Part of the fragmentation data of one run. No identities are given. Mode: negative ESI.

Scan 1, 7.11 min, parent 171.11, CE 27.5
(171.05 100)|(126.95 43)|(153.06 23)|(152.12 11)|(154.22 6)|(143.12 5)|(74.87 5)|(150.98 3)|(125.14 3)|(139.31 2)|(141.77 2)|(76.89 2)|(113.07 2)|(108.07 2)|(127.87 1)|(155.13 1)|(97.15 1)

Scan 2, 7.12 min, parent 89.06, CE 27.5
(88.94 100)|(87.95 7)

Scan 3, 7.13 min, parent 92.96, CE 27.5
(92.90 100)

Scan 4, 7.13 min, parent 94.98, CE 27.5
(94.94 100)|(93.99 9)

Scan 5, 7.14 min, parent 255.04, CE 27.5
(236.95 100)|(255.16 23)|(238.01 14)|(235.94 11)|(246.30 7)|(210.95 5)|(192.11 4)|(126.87 3)

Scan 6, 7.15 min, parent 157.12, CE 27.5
(157.00 100)|(139.02 10)|(113.13 9)|(128.89 2)|(128.02 2)|(112.06 1)|(96.10 1)|(137.96 1)|(96.88 1)

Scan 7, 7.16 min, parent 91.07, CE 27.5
(90.93 100)|(70.92 7)|(59.00 5)|(88.86 5)

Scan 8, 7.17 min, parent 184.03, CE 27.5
(139.13 100)|(165.02 64)|(89.06 38)|(141.01 27)|(166.08 20)|(167.08 16)|(137.21 16)|(68.93 16)|(108.89 13)|(96.81 13)|(140.01 9)|(183.85 8)|(155.05 8)|(152.95 7)|(56.98 6)|(123.24 6)|(110.97 6)|(155.99 5)

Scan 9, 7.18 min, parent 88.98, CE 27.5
(88.91 100)|(88.08 7)

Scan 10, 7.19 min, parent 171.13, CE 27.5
(171.02 100)|(153.07 31)|(127.04 24)|(125.88 5)|(152.01 5)|(124.92 4)|(109.03 4)|(99.08 3)|(144.07 3)|(111.10 2)|(153.91 2)|(128.17 1)|(148.59 1)|(142.21 1)|(143.27 1)|(138.06 1)|(96.06 1)|(140.10 1)

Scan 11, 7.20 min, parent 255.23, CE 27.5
(236.86 100)|(255.11 66)|(246.19 50)|(211.01 24)|(235.96 22)|(232.34 11)|(213.06 10)|(192.78 9)|(247.13 8)|(212.03 5)|(233.01 5)|(148.37 4)|(182.90 3)

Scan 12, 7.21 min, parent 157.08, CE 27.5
(157.04 100)|(113.04 6)|(139.13 3)|(111.06 1)|(128.49 1)|(138.40 1)|(116.89 1)|(100.88 1)|(58.98 1)|(112.06 1)|(71.01 1)

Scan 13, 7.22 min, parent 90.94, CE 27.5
(90.87 100)|(70.98 10)|(59.01 8)|(89.01 2)

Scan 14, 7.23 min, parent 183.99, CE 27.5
(138.79 100)|(89.04 73)|(164.97 46)|(140.86 22)|(57.07 15)|(69.05 14)|(123.12 13)|(139.91 12)|(141.99 11)|(155.06 11)|(165.97 9)|(113.11 8)|(97.02 7)|(92.05 7)|(64.02 7)|(147.43 6)|(65.10 6)|(174.85 5)

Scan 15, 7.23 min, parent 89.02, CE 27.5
(88.95 100)

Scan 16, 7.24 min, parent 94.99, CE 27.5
(94.97 100)|(94.07 14)

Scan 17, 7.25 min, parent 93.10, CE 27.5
(92.88 100)

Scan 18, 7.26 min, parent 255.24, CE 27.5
(236.82 100)|(255.03 41)|(245.14 19)|(246.66 12)|(237.95 11)|(210.99 9)|(224.19 5)|(245.97 4)

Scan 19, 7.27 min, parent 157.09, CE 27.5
(157.08 100)|(112.96 9)|(139.07 7)|(111.91 2)|(127.98 2)|(100.91 2)|(128.90 1)

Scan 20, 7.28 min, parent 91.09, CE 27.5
(91.00 100)|(71.00 8)|(58.92 6)|(88.81 3)

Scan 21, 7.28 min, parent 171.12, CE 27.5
(171.18 100)|(127.01 24)|(153.02 22)|(154.06 8)|(163.03 7)|(125.30 4)|(125.96 4)|(111.00 3)|(124.49 3)|(140.41 3)|(141.13 2)|(112.69 2)|(143.27 2)|(101.16 1)|(152.06 1)|(130.04 1)|(139.15 1)|(138.15 1)

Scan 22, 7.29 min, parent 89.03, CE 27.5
(88.88 100)

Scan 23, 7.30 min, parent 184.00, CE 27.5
(139.07 100)|(165.01 83)|(89.03 51)|(141.12 26)|(165.99 13)|(139.96 11)|(155.13 11)|(125.01 10)|(122.97 10)|(96.04 9)|(168.08 8)|(142.19 6)|(112.90 6)|(68.80 5)|(153.02 5)|(111.10 5)|(166.98 4)|(154.09 4)

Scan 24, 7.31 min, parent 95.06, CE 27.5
(94.91 100)|(94.03 15)

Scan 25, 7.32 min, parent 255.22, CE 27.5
(236.97 100)|(255.28 28)|(238.32 15)|(236.04 15)|(246.06 11)|(246.88 8)|(245.11 7)|(184.30 5)|(231.94 4)|(198.01 4)|(210.03 3)

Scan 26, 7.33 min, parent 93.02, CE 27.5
(92.95 100)

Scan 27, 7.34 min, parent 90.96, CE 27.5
(90.98 100)|(58.97 7)|(70.93 7)|(88.87 4)

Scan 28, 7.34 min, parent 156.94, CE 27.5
(157.07 100)|(112.87 6)|(139.06 5)|(111.03 3)|(138.09 1)|(114.95 1)|(137.09 1)|(123.92 1)

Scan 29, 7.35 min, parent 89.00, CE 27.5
(89.00 100)|(88.11 5)

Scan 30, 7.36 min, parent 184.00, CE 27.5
(164.95 100)|(138.94 98)|(88.92 74)|(125.12 30)|(166.08 29)|(109.08 26)|(140.11 19)|(69.00 16)|(100.93 11)|(91.97 10)|(157.13 9)|(155.95 8)|(90.92 8)|(97.09 7)|(155.01 6)|(96.11 6)|(110.87 6)|(126.93 5)

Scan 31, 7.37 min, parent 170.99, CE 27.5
(171.11 100)|(127.05 30)|(152.88 23)|(125.21 10)|(98.96 3)|(126.09 3)|(143.17 3)|(142.18 2)|(127.89 2)|(96.99 2)|(151.89 2)|(153.91 2)|(140.15 2)|(74.90 1)

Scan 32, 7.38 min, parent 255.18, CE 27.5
(236.91 100)|(254.82 19)|(245.32 15)|(237.87 14)|(210.44 13)|(247.01 10)|(246.20 8)|(211.20 6)|(212.03 6)|(235.57 6)|(196.89 4)

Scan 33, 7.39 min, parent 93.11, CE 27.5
(92.91 100)

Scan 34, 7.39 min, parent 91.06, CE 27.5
(90.88 100)|(70.97 10)|(59.01 4)|(89.25 4)

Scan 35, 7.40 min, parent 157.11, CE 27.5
(157.08 100)|(139.12 9)|(113.00 6)|(111.89 2)|(137.97 2)|(128.02 2)|(114.17 1)|(129.03 1)|(100.96 1)|(139.91 1)|(98.13 1)

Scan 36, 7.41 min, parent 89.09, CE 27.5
(89.00 100)|(87.89 5)

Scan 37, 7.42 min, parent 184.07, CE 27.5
(165.08 100)|(139.00 97)|(89.01 76)|(167.18 22)|(141.12 21)|(125.47 20)|(100.94 16)|(165.84 15)|(57.01 15)|(109.01 14)|(112.95 13)|(122.89 13)|(140.08 12)|(142.17 11)|(100.13 11)|(153.93 10)|(91.84 9)|(155.09 9)

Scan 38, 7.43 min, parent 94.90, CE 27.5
(94.98 100)|(93.96 11)

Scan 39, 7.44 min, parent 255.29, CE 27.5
(236.87 100)|(255.14 56)|(245.85 33)|(238.05 13)|(235.94 12)|(211.11 11)|(234.54 6)|(246.90 5)|(220.10 4)|(232.66 3)

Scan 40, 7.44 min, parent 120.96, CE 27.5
(121.07 100)|(76.97 6)|(97.90 1)|(101.00 1)

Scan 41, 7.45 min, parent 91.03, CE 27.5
(91.03 100)|(70.93 9)|(59.00 6)|(88.92 5)

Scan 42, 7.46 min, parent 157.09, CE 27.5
(156.97 100)|(113.00 8)|(138.90 6)|(138.05 2)|(128.32 2)|(111.17 1)|(113.86 1)|(116.96 1)|(84.87 1)

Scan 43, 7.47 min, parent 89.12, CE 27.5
(88.96 100)|(88.15 10)

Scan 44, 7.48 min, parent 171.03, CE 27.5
(171.02 100)|(127.03 43)|(153.01 21)|(125.03 7)|(97.97 6)|(125.97 6)|(152.08 5)|(154.28 4)|(128.16 4)|(138.98 3)|(112.97 2)|(75.02 2)|(108.99 2)

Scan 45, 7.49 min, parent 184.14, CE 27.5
(139.09 100)|(88.98 59)|(165.03 36)|(140.91 28)|(68.83 24)|(167.12 22)|(113.00 19)|(139.93 16)|(101.07 12)|(166.23 12)|(126.91 11)|(92.15 11)|(154.91 9)|(97.08 8)|(108.95 7)|(110.90 7)|(144.79 6)|(94.85 6)

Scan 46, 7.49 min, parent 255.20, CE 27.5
(236.87 100)|(255.12 50)|(236.15 20)|(246.00 12)|(210.98 11)|(237.91 10)|(210.02 9)|(214.99 6)|(253.61 4)|(154.15 3)|(161.98 3)

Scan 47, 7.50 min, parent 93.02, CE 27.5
(92.92 100)

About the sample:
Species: Rattus norvegicus
MS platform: Thermo Q Exactive Orbitrap
Material: brain tissue
Method: negative mode, reversed phase C18-PFP
Sample: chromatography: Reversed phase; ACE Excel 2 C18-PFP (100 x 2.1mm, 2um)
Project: Cocaine administration and withdrawal
Repository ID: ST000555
